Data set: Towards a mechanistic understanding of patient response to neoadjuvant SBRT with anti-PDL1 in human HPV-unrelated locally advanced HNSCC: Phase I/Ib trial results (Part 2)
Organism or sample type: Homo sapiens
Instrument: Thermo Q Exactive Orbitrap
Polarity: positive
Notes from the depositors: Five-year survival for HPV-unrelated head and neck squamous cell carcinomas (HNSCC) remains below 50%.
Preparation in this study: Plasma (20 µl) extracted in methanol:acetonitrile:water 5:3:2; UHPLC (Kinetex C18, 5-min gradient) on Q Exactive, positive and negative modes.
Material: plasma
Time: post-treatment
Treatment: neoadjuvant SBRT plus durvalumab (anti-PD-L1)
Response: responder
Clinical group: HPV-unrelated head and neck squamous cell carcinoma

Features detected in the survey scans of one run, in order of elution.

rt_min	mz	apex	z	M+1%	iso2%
0.03	121.971	1.6e4	-	-	-
0.04	76.076	2.1e4	-	-	-
0.04	153.998	2.0e4	-	-	-
0.04	111.080	1.7e4	-	-	-
0.05	129.054	1.9e4	-	-	-
0.06	159.084	2.1e4	-	-	-
0.06	209.028	2.0e4	-	-	-
0.07	115.039	2.0e4	-	-	-
0.07	198.978	2.0e4	-	-	-
0.07	252.174	1.8e4	-	-	-
0.07	101.011	2.1e4	-	-	-
0.07	221.994	1.8e4	-	-	-
0.08	155.070	2.3e4	-	-	-
0.08	217.954	2.1e4	-	-	-
0.08	211.131	2.0e4	-	-	-
0.08	91.054	1.9e4	-	-	-
0.08	202.012	1.8e4	-	-	-
0.08	212.021	1.7e4	-	-	-
0.08	142.097	1.6e4	-	-	-
0.09	99.014	6.3e4	-	-	-
0.09	116.082	2.6e4	-	-	-
0.09	96.515	2.5e4	-	-	-
0.09	112.076	2.4e4	-	-	-
0.09	211.044	2.0e4	-	-	-
0.09	156.102	1.8e4	-	-	-
0.09	70.492	1.9e4	-	-	-
0.10	204.989	2.6e4	-	-	-
0.10	138.980	2.4e4	-	-	-
0.10	254.050	2.1e4	-	-	-
0.10	333.914	2.4e4	-	-	-
0.10	206.988	2.2e4	-	-	-
0.10	236.957	2.0e4	-	-	-
0.11	69.070	2.0e4	-	-	-
0.11	101.011	1.9e4	-	-	-
0.12	88.023	3.1e4	-	-	-
0.12	87.004	2.5e4	-	-	-
0.13	217.954	2.9e4	-	-	-
0.13	184.961	2.4e4	-	-	-
0.13	157.974	2.4e4	-	-	-
0.13	176.927	2.2e4	-	-	-
